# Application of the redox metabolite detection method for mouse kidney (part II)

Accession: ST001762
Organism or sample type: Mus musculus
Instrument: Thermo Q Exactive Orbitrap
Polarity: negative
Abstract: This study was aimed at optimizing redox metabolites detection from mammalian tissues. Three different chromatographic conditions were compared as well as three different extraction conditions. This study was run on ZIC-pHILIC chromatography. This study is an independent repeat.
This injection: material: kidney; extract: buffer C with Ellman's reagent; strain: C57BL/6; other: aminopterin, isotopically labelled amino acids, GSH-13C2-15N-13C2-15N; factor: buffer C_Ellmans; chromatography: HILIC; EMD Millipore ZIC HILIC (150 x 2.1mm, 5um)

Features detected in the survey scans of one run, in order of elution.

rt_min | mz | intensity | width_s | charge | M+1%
2.46 | 223.980 | 1.9e5 | 8 | - | -
2.46 | 95.014 | 1.8e5 | 9 | - | -
2.46 | 524.656 | 1.8e5 | 4 | - | -
2.46 | 178.966 | 1.7e5 | 6 | - | -
2.46 | 327.135 | 1.7e5 | 3 | - | -
2.46 | 377.588 | 1.6e5 | 3 | 2 | 45
2.46 | 499.650 | 1.6e5 | 3 | - | -
2.46 | 273.171 | 1.6e5 | 4 | - | -
2.46 | 387.203 | 1.6e5 | 4 | - | -
2.46 | 372.546 | 1.5e5 | 3 | - | -
2.46 | 322.779 | 1.4e5 | 6 | - | -
2.46 | 162.993 | 1.4e5 | 16 | - | -
2.46 | 341.099 | 1.4e5 | 6 | - | -
2.46 | 646.987 | 1.3e5 | 6 | - | -
2.46 | 407.280 | 1.3e5 | 6 | - | -
2.46 | 497.092 | 1.3e5 | 3 | - | -
2.46 | 486.642 | 1.2e5 | 3 | - | -
2.46 | 229.959 | 1.2e5 | 4 | - | -
2.46 | 314.252 | 1.2e5 | 5 | - | -
2.46 | 332.165 | 1.1e5 | 3 | - | -
2.46 | 412.610 | 1.1e5 | 4 | - | -
2.46 | 262.152 | 1.1e5 | 4 | - | -
2.46 | 365.234 | 1.1e5 | 9 | - | -
2.46 | 122.991 | 1.1e5 | 16 | - | -
2.46 | 239.997 | 1.1e5 | 4 | - | -
2.46 | 391.604 | 1.1e5 | 7 | - | -
2.46 | 425.995 | 1.0e5 | 7 | - | -
2.46 | 241.144 | 9.8e4 | 4 | - | -
2.46 | 300.193 | 9.5e4 | 4 | - | -
2.46 | 242.176 | 9.4e4 | 4 | - | -
2.46 | 438.271 | 8.8e4 | 4 | - | -
2.46 | 239.201 | 8.1e4 | 4 | - | -
2.46 | 342.566 | 7.7e4 | 4 | - | -
2.48 | 276.165 | 6.8e5 | 6 | 2 | 32
2.48 | 202.108 | 6.7e5 | 7 | - | -
2.48 | 133.041 | 3.9e5 | 7 | - | -
2.48 | 609.024 | 1.8e5 | 6 | - | -
2.48 | 234.697 | 1.7e5 | 6 | - | -
2.48 | 138.986 | 1.6e5 | 25 | - | -
2.48 | 134.048 | 1.6e5 | 6 | - | -
2.48 | 487.650 | 1.5e5 | 5 | - | -
2.48 | 227.013 | 8.1e4 | 7 | - | -
2.48 | 426.955 | 7.3e4 | 3 | - | -
2.51 | 553.338 | 1.3e5 | 9 | 1 | 13
2.51 | 254.221 | 1.2e5 | 7 | - | -
2.51 | 262.974 | 8.0e4 | 3 | - | -
2.53 | 212.056 | 2.2e5 | 16 | - | -
2.53 | 75.009 | 1.5e5 | 6 | - | -
2.53 | 171.012 | 1.1e5 | 12 | - | -
2.55 | 244.083 | 1.6e5 | 11 | - | -
2.55 | 87.009 | 1.5e5 | 7 | - | -
2.55 | 90.971 | 1.3e5 | 21 | - | -
2.55 | 894.591 | 1.3e5 | 6 | - | -
2.55 | 154.087 | 1.3e5 | 7 | - | -
2.55 | 78.011 | 1.3e5 | 7 | - | -
2.55 | 185.118 | 9.9e4 | 9 | - | -
2.55 | 117.056 | 9.2e4 | 7 | - | -
2.55 | 501.158 | 8.0e4 | 4 | - | -
2.58 | 222.026 | 6.7e5 | 18 | - | -
2.58 | 135.002 | 1.9e5 | 60 | - | -
2.58 | 102.056 | 1.1e5 | 7 | - | -
2.58 | 94.030 | 8.7e4 | 6 | - | -
2.58 | 199.000 | 8.6e4 | 12 | - | -
2.58 | 383.987 | 7.6e4 | 12 | - | -
2.58 | 610.029 | 7.1e4 | 4 | - | -
2.60 | 383.977 | 5.1e5 | 14 | 1 | 21
2.60 | 183.995 | 2.1e5 | 15 | - | -
2.60 | 337.991 | 2.0e5 | 11 | - | -
2.60 | 144.111 | 1.3e5 | 22 | - | -
2.60 | 116.934 | 1.2e5 | 9 | - | -
2.60 | 254.221 | 8.5e4 | 7 | - | -
2.63 | 182.987 | 8.5e5 | 15 | - | -
2.63 | 178.984 | 4.6e5 | 19 | - | -
2.63 | 290.990 | 4.4e5 | 12 | - | -
2.63 | 96.977 | 2.8e5 | 10 | - | -
2.63 | 413.942 | 2.7e5 | 15 | 1 | 9
2.63 | 605.971 | 1.9e5 | 11 | 1 | 30
2.63 | 747.520 | 1.4e5 | 7 | - | -
2.63 | 810.533 | 1.3e5 | 6 | - | -
2.63 | 513.161 | 1.3e5 | 4 | - | -
2.63 | 130.017 | 1.0e5 | 6 | - | -
2.63 | 74.991 | 8.8e4 | 7 | - | -
2.63 | 236.048 | 8.0e4 | 9 | - | -
2.63 | 722.516 | 7.5e4 | 7 | - | -
2.65 | 309.019 | 1.3e5 | 16 | - | -
2.65 | 235.492 | 1.3e5 | 4 | - | -
2.65 | 765.531 | 1.1e5 | 7 | - | -
2.65 | 219.096 | 1.0e5 | 19 | - | -
2.65 | 878.597 | 9.7e4 | 12 | - | -
2.65 | 250.153 | 9.1e4 | 4 | - | -
2.65 | 153.992 | 7.8e4 | 6 | - | -
2.65 | 305.249 | 7.7e4 | 4 | - | -
2.65 | 261.134 | 7.4e4 | 10 | - | -
2.65 | 293.151 | 7.1e4 | 4 | - | -
2.68 | 179.000 | 5.0e5 | 37 | - | -
2.68 | 505.997 | 3.5e5 | 13 | - | -
2.68 | 145.077 | 2.6e5 | 16 | - | -
2.68 | 283.011 | 1.4e5 | 11 | - | -
2.68 | 525.161 | 1.2e5 | 6 | - | -
2.68 | 294.179 | 1.1e5 | 13 | - | -
2.68 | 420.333 | 9.9e4 | 28 | - | -
2.68 | 88.004 | 9.0e4 | 7 | - | -
2.68 | 225.981 | 9.0e4 | 4 | - | -
2.68 | 222.993 | 8.7e4 | 6 | - | -
2.68 | 291.994 | 8.6e4 | 4 | - | -
2.68 | 894.592 | 7.7e4 | 6 | - | -
2.70 | 131.071 | 6.4e5 | 18 | - | -
2.70 | 149.000 | 4.1e5 | 12 | - | -
2.70 | 238.018 | 3.6e5 | 15 | 1 | 28
2.70 | 167.005 | 1.4e5 | 15 | - | -
2.70 | 220.018 | 8.3e4 | 7 | - | -
2.70 | 145.051 | 8.1e4 | 10 | - | -
2.70 | 110.991 | 7.9e4 | 6 | - | -
2.73 | 223.029 | 1.0e5 | 19 | - | -
2.73 | 149.097 | 9.5e4 | 9 | - | -
2.73 | 293.150 | 8.3e4 | 4 | - | -
2.73 | 507.000 | 7.4e4 | 13 | - | -
2.73 | 236.093 | 7.3e4 | 4 | - | -
2.75 | 282.008 | 8.2e5 | 14 | - | -
2.75 | 254.013 | 5.7e5 | 13 | 1 | 14
2.75 | 337.980 | 1.9e5 | 13 | - | -
2.75 | 200.093 | 1.7e5 | 6 | - | -
2.75 | 170.991 | 1.1e5 | 13 | - | -
2.75 | 747.520 | 1.0e5 | 6 | - | -
2.75 | 163.113 | 8.7e4 | 7 | - | -
2.75 | 398.951 | 8.6e4 | 4 | - | -
2.78 | 261.937 | 9.2e5 | 15 | 1 | 12
2.78 | 173.118 | 2.4e5 | 24 | - | -
2.78 | 126.012 | 2.2e5 | 16 | - | -
2.78 | 86.000 | 1.7e5 | 69 | - | -
2.78 | 121.998 | 1.3e5 | 6 | - | -
2.78 | 74.991 | 1.0e5 | 9 | - | -
2.78 | 326.188 | 8.6e4 | 6 | - | -
2.78 | 224.022 | 7.3e4 | 3 | - | -
2.78 | 225.186 | 7.1e4 | 4 | - | -
2.79 | 364.061 | 6.1e5 | 19 | 1 | 19
2.80 | 73.029 | 3.8e5 | 144 | - | -
2.80 | 159.103 | 1.3e5 | 21 | - | -
2.80 | 235.121 | 1.3e5 | 12 | - | -
2.80 | 254.221 | 1.2e5 | 4 | - | -
2.80 | 266.013 | 9.7e4 | 9 | - | -
2.80 | 267.233 | 9.3e4 | 4 | - | -
2.80 | 384.963 | 8.7e4 | 16 | - | -
2.80 | 377.589 | 8.0e4 | 7 | - | -
2.80 | 220.147 | 7.6e4 | 4 | - | -
2.82 | 854.588 | 2.1e5 | 7 | - | -
2.82 | 185.155 | 1.2e5 | 18 | - | -
2.82 | 280.236 | 1.2e5 | 6 | - | -
2.82 | 185.082 | 1.1e5 | 12 | - | -
2.82 | 241.144 | 8.4e4 | 6 | - | -
2.82 | 353.009 | 7.8e4 | 13 | - | -
2.82 | 525.161 | 7.3e4 | 6 | - | -
2.82 | 357.083 | 7.2e4 | 6 | - | -
2.84 | 397.947 | 4.7e5 | 19 | - | -
2.85 | 180.996 | 3.3e5 | 54 | - | -
2.85 | 151.993 | 2.5e5 | 54 | - | -
2.85 | 88.004 | 1.2e5 | 21 | - | -
2.85 | 227.071 | 1.0e5 | 17 | - | -
2.85 | 131.035 | 9.7e4 | 7 | - | -
2.85 | 135.045 | 8.3e4 | 12 | - | -
2.85 | 244.986 | 7.5e4 | 4 | - | -
2.85 | 248.988 | 7.1e4 | 9 | - | -
2.87 | 151.001 | 1.7e5 | 31 | - | -
2.87 | 247.995 | 1.3e5 | 10 | - | -
2.87 | 94.006 | 1.2e5 | 34 | - | -
2.87 | 220.065 | 9.9e4 | 12 | - | -
2.87 | 163.062 | 9.9e4 | 7 | - | -
2.87 | 222.993 | 7.7e4 | 6 | - | -
2.87 | 183.103 | 7.7e4 | 7 | - | -
2.87 | 344.537 | 7.6e4 | 4 | - | -
2.87 | 227.140 | 7.4e4 | 9 | - | -
2.87 | 513.665 | 7.4e4 | 6 | - | -
2.89 | 310.003 | 8.8e5 | 13 | 1 | 11
2.90 | 179.000 | 5.3e5 | 21 | - | -
2.90 | 96.977 | 3.1e5 | 25 | - | -
2.90 | 83.014 | 2.8e5 | 12 | - | -
2.90 | 153.067 | 2.6e5 | 19 | - | -
2.90 | 148.023 | 2.6e5 | 53 | - | -
2.90 | 810.534 | 1.0e5 | 10 | - | -
2.90 | 236.002 | 7.7e4 | 10 | - | -
2.90 | 245.093 | 7.6e4 | 4 | - | -
2.90 | 222.971 | 7.5e4 | 7 | - | -
2.90 | 433.115 | 7.3e4 | 4 | - | -
2.92 | 248.096 | 4.6e5 | 16 | 1 | 11
2.92 | 156.067 | 4.5e5 | 19 | - | -
2.92 | 175.025 | 1.4e5 | 18 | - | -
2.92 | 392.102 | 1.1e5 | 6 | - | -
2.92 | 96.970 | 9.7e4 | 18 | - | -
2.92 | 392.302 | 7.9e4 | 7 | - | -
2.95 | 178.984 | 5.4e5 | 16 | - | -
2.95 | 123.056 | 3.3e5 | 18 | - | -
2.95 | 149.991 | 1.9e5 | 63 | - | -
2.95 | 121.998 | 1.5e5 | 22 | - | -
2.95 | 155.108 | 1.2e5 | 13 | - | -
2.95 | 127.076 | 9.7e4 | 6 | - | -
2.95 | 442.932 | 9.7e4 | 14 | - | -
2.95 | 377.588 | 8.9e4 | 9 | - | -
2.95 | 312.172 | 8.6e4 | 4 | - | -
2.97 | 430.109 | 7.4e4 | 7 | - | -
2.97 | 297.098 | 8.2e5 | 18 | 1 | 22
2.97 | 84.009 | 7.9e5 | 24 | - | -
2.97 | 190.054 | 4.4e5 | 16 | - | -
2.97 | 144.975 | 1.9e5 | 47 | - | -
2.97 | 311.915 | 1.9e5 | 12 | - | -
2.97 | 145.051 | 1.2e5 | 21 | - | -
2.97 | 480.310 | 1.1e5 | 4 | - | -
2.97 | 313.913 | 9.8e4 | 7 | - | -
2.97 | 381.002 | 7.8e4 | 4 | - | -
2.97 | 446.939 | 7.8e4 | 24 | - | -
2.99 | 366.970 | 4.5e5 | 15 | - | -
3.00 | 122.995 | 8.4e5 | 69 | - | -
3.00 | 255.032 | 2.6e5 | 3 | - | -
3.00 | 428.041 | 2.2e5 | 12 | 1 | 18
3.00 | 78.011 | 1.7e5 | 29 | - | -
3.00 | 172.958 | 1.7e5 | 26 | - | -
3.00 | 135.030 | 1.1e5 | 21 | - | -
3.00 | 96.985 | 1.1e5 | 12 | - | -
3.00 | 220.018 | 9.1e4 | 6 | - | -
3.00 | 90.971 | 8.6e4 | 15 | - | -
3.00 | 235.109 | 7.7e4 | 4 | - | -
3.02 | 130.931 | 4.3e5 | 24 | - | -
3.02 | 188.093 | 3.4e5 | 25 | - | -
3.02 | 148.988 | 3.2e5 | 9 | - | -
3.02 | 738.512 | 1.6e5 | 7 | - | -
3.02 | 846.592 | 1.4e5 | 12 | - | -
3.02 | 145.034 | 1.2e5 | 13 | - | -
3.02 | 762.554 | 9.7e4 | 6 | - | -
3.02 | 368.966 | 8.4e4 | 4 | - | -
3.02 | 365.064 | 8.0e4 | 4 | - | -
3.02 | 447.004 | 7.5e4 | 6 | - | -
3.05 | 117.056 | 8.7e5 | 7 | - | -
3.05 | 319.140 | 7.9e5 | 21 | 1 | 18
3.05 | 149.994 | 4.2e5 | 66 | - | -
3.05 | 378.988 | 2.2e5 | 16 | - | -
3.05 | 107.934 | 2.2e5 | 18 | - | -
3.05 | 165.997 | 1.4e5 | 40 | - | -
3.05 | 130.017 | 1.3e5 | 15 | - | -
3.05 | 171.066 | 1.2e5 | 18 | - | -
3.05 | 322.879 | 1.0e5 | 4 | - | -
3.05 | 810.534 | 1.0e5 | 6 | - | -
3.05 | 221.800 | 9.1e4 | 6 | - | -
3.05 | 127.076 | 8.7e4 | 7 | - | -
3.05 | 415.008 | 7.2e4 | 6 | - | -
3.06 | 224.978 | 7.7e5 | 39 | - | -
3.07 | 166.054 | 4.6e5 | 95 | - | -
3.07 | 105.936 | 4.4e5 | 21 | - | -
3.07 | 133.994 | 3.4e5 | 67 | - | -
3.07 | 123.902 | 2.8e5 | 79 | - | -
3.07 | 132.929 | 2.0e5 | 22 | - | -
3.07 | 306.964 | 1.7e5 | 26 | - | -
3.07 | 154.087 | 1.6e5 | 26 | - | -
3.07 | 196.867 | 1.4e5 | 7 | - | -
3.07 | 205.035 | 1.1e5 | 10 | - | -
3.07 | 212.835 | 1.1e5 | 7 | - | -
3.07 | 190.481 | 1.1e5 | 10 | - | -
3.07 | 242.013 | 1.0e5 | 4 | - | -
3.07 | 223.798 | 1.0e5 | 12 | - | -
3.07 | 401.049 | 8.6e4 | 10 | - | -
3.07 | 238.977 | 8.0e4 | 10 | - | -
3.07 | 285.977 | 7.4e4 | 16 | - | -
3.09 | 201.113 | 6.3e5 | 15 | - | -
3.09 | 114.936 | 3.0e5 | 21 | - | -
3.09 | 468.953 | 2.5e5 | 28 | - | -
3.09 | 449.970 | 2.5e5 | 37 | - | -
3.09 | 124.994 | 1.7e5 | 12 | - | -
3.09 | 137.941 | 1.7e5 | 43 | - | -
3.09 | 194.869 | 1.5e5 | 12 | - | -
3.09 | 116.934 | 1.5e5 | 19 | - | -
3.09 | 170.991 | 1.4e5 | 6 | - | -
3.09 | 417.119 | 1.4e5 | 15 | - | -
3.09 | 160.949 | 1.2e5 | 12 | - | -
3.09 | 284.956 | 1.1e5 | 10 | - | -
3.09 | 72.970 | 8.6e4 | 18 | - | -
3.09 | 91.040 | 8.2e4 | 9 | - | -
3.12 | 100.040 | 6.0e5 | 12 | - | -
3.12 | 179.000 | 5.1e5 | 13 | - | -
3.12 | 465.073 | 2.2e5 | 13 | 1 | 24
3.12 | 87.009 | 1.6e5 | 26 | - | -
3.12 | 133.087 | 1.5e5 | 35 | - | -
3.12 | 150.002 | 1.5e5 | 9 | - | -
3.12 | 125.900 | 1.4e5 | 15 | - | -
3.12 | 199.000 | 1.2e5 | 12 | - | -
3.12 | 99.045 | 9.4e4 | 9 | - | -
3.12 | 98.025 | 9.4e4 | 10 | - | -
3.12 | 287.997 | 7.6e4 | 13 | - | -
3.12 | 302.061 | 7.6e4 | 4 | - | -
3.12 | 255.160 | 7.3e4 | 4 | - | -
3.14 | 286.919 | 8.4e4 | 12 | - | -
3.14 | 125.036 | 7.2e5 | 15 | - | -
3.14 | 154.015 | 3.3e5 | 19 | - | -
3.14 | 149.000 | 3.3e5 | 15 | - | -
3.14 | 111.009 | 3.0e5 | 25 | - | -
3.14 | 533.992 | 2.0e5 | 28 | - | -
3.14 | 250.023 | 1.3e5 | 16 | - | -
3.14 | 241.083 | 1.1e5 | 12 | - | -
3.14 | 138.942 | 1.1e5 | 6 | - | -
3.14 | 225.981 | 1.0e5 | 4 | - | -
3.14 | 392.102 | 9.8e4 | 9 | - | -
3.14 | 513.665 | 9.4e4 | 4 | - | -
3.14 | 384.969 | 8.8e4 | 10 | - | -
3.14 | 116.035 | 8.0e4 | 6 | - | -
3.14 | 261.937 | 7.9e4 | 4 | - | -
3.17 | 76.970 | 5.9e5 | 62 | - | -
3.17 | 461.908 | 1.8e5 | 14 | - | -
3.17 | 239.060 | 1.1e5 | 7 | - | -
3.17 | 272.018 | 1.1e5 | 12 | - | -
3.17 | 127.015 | 1.0e5 | 6 | - | -
3.17 | 141.019 | 9.6e4 | 13 | - | -
3.17 | 297.153 | 9.3e4 | 10 | - | -
3.17 | 288.917 | 9.0e4 | 9 | - | -
3.17 | 398.002 | 8.9e4 | 7 | - | -
3.17 | 298.003 | 7.8e4 | 4 | - | -
3.19 | 178.986 | 4.8e5 | 10 | - | -
3.19 | 123.009 | 2.2e5 | 7 | - | -
3.19 | 71.014 | 1.5e5 | 28 | - | -
3.19 | 240.001 | 1.4e5 | 13 | - | -
3.19 | 144.111 | 1.2e5 | 19 | - | -
3.19 | 223.029 | 1.2e5 | 4 | - | -
3.19 | 322.939 | 8.2e4 | 6 | - | -
3.19 | 155.071 | 7.9e4 | 7 | - | -
3.19 | 322.879 | 7.8e4 | 4 | - | -
3.21 | 460.904 | 6.6e5 | 22 | - | -
3.22 | 152.971 | 5.2e5 | 19 | - | -
3.22 | 396.999 | 4.3e5 | 19 | - | -
3.22 | 148.988 | 3.2e5 | 6 | - | -
3.22 | 161.046 | 1.3e5 | 7 | - | -
3.22 | 105.019 | 1.3e5 | 25 | - | -
3.22 | 151.001 | 1.2e5 | 6 | - | -
3.22 | 224.083 | 1.1e5 | 4 | - | -
3.22 | 454.318 | 1.0e5 | 4 | - | -
3.22 | 308.099 | 1.0e5 | 7 | - | -
3.22 | 228.205 | 9.5e4 | 26 | - | -
3.22 | 151.989 | 9.1e4 | 7 | - | -
3.22 | 239.140 | 8.0e4 | 4 | - | -
3.22 | 370.580 | 7.5e4 | 4 | - | -
3.22 | 480.891 | 7.5e4 | 4 | - | -
3.22 | 301.995 | 7.4e4 | 3 | - | -
3.22 | 325.013 | 7.3e4 | 4 | - | -
3.24 | 167.989 | 8.7e5 | 19 | 1 | 12
3.24 | 275.988 | 6.2e5 | 18 | 1 | 15
3.24 | 179.989 | 4.6e5 | 65 | - | -
3.24 | 204.976 | 2.9e5 | 16 | - | -
3.24 | 151.963 | 2.8e5 | 22 | - | -
3.24 | 327.072 | 2.4e5 | 15 | - | -
3.24 | 176.039 | 2.4e5 | 10 | - | -
3.24 | 101.024 | 1.8e5 | 10 | - | -
3.24 | 152.982 | 1.4e5 | 6 | - | -
3.24 | 334.998 | 9.3e4 | 4 | - | -
3.24 | 250.153 | 8.8e4 | 4 | - | -
3.24 | 423.145 | 7.6e4 | 3 | - | -
3.24 | 261.937 | 7.5e4 | 3 | - | -
3.26 | 413.958 | 1.0e5 | 6 | - | -
3.27 | 146.028 | 6.4e5 | 12 | - | -
3.27 | 182.484 | 3.1e5 | 19 | - | -
3.27 | 262.974 | 1.8e5 | 4 | - | -
3.27 | 123.999 | 1.7e5 | 9 | - | -
3.27 | 186.004 | 1.6e5 | 6 | - | -
3.27 | 168.966 | 1.6e5 | 22 | - | -
3.27 | 185.155 | 1.3e5 | 7 | - | -
3.27 | 224.986 | 1.2e5 | 8 | - | -
3.27 | 322.980 | 1.1e5 | 4 | - | -
3.27 | 392.986 | 1.1e5 | 13 | - | -
3.27 | 599.320 | 8.9e4 | 4 | - | -
3.27 | 284.163 | 8.4e4 | 9 | - | -
3.27 | 400.949 | 8.0e4 | 7 | - | -
3.29 | 276.980 | 5.4e5 | 14 | - | -
3.29 | 179.000 | 4.7e5 | 13 | - | -
3.29 | 368.974 | 3.0e5 | 4 | - | -
3.29 | 149.000 | 3.0e5 | 7 | - | -
3.29 | 121.983 | 2.5e5 | 54 | - | -
3.29 | 122.968 | 2.0e5 | 44 | - | -
3.29 | 105.022 | 2.0e5 | 10 | - | -
3.29 | 188.002 | 2.0e5 | 12 | - | -
3.29 | 405.197 | 1.3e5 | 4 | - | -
3.29 | 260.150 | 1.3e5 | 19 | - | -
3.29 | 72.970 | 1.0e5 | 7 | - | -
3.29 | 174.077 | 9.1e4 | 6 | - | -
3.29 | 426.286 | 9.0e4 | 9 | - | -
3.29 | 545.044 | 8.7e4 | 20 | - | -
3.29 | 279.135 | 7.1e4 | 3 | - | -
3.31 | 412.955 | 5.9e5 | 16 | - | -
3.31 | 167.994 | 5.5e5 | 16 | - | -
3.31 | 179.992 | 4.9e5 | 69 | - | -
3.31 | 124.991 | 3.3e5 | 15 | - | -
3.31 | 99.009 | 2.6e5 | 16 | - | -
3.31 | 201.124 | 1.8e5 | 21 | - | -
3.31 | 150.002 | 1.6e5 | 10 | - | -
3.31 | 231.135 | 1.4e5 | 14 | - | -
3.31 | 227.071 | 1.3e5 | 6 | - | -
3.31 | 131.035 | 1.3e5 | 18 | - | -
3.31 | 242.220 | 9.4e4 | 4 | - | -
3.31 | 239.140 | 8.4e4 | 4 | - | -
3.31 | 313.912 | 7.9e4 | 6 | - | -
3.34 | 248.079 | 5.1e5 | 16 | 1 | 26
3.34 | 120.009 | 4.6e5 | 67 | - | -
3.34 | 97.983 | 2.4e5 | 56 | - | -
3.34 | 270.008 | 1.3e5 | 10 | - | -
3.34 | 121.999 | 1.2e5 | 12 | - | -
3.34 | 276.987 | 1.0e5 | 6 | - | -
3.34 | 426.890 | 1.0e5 | 7 | - | -
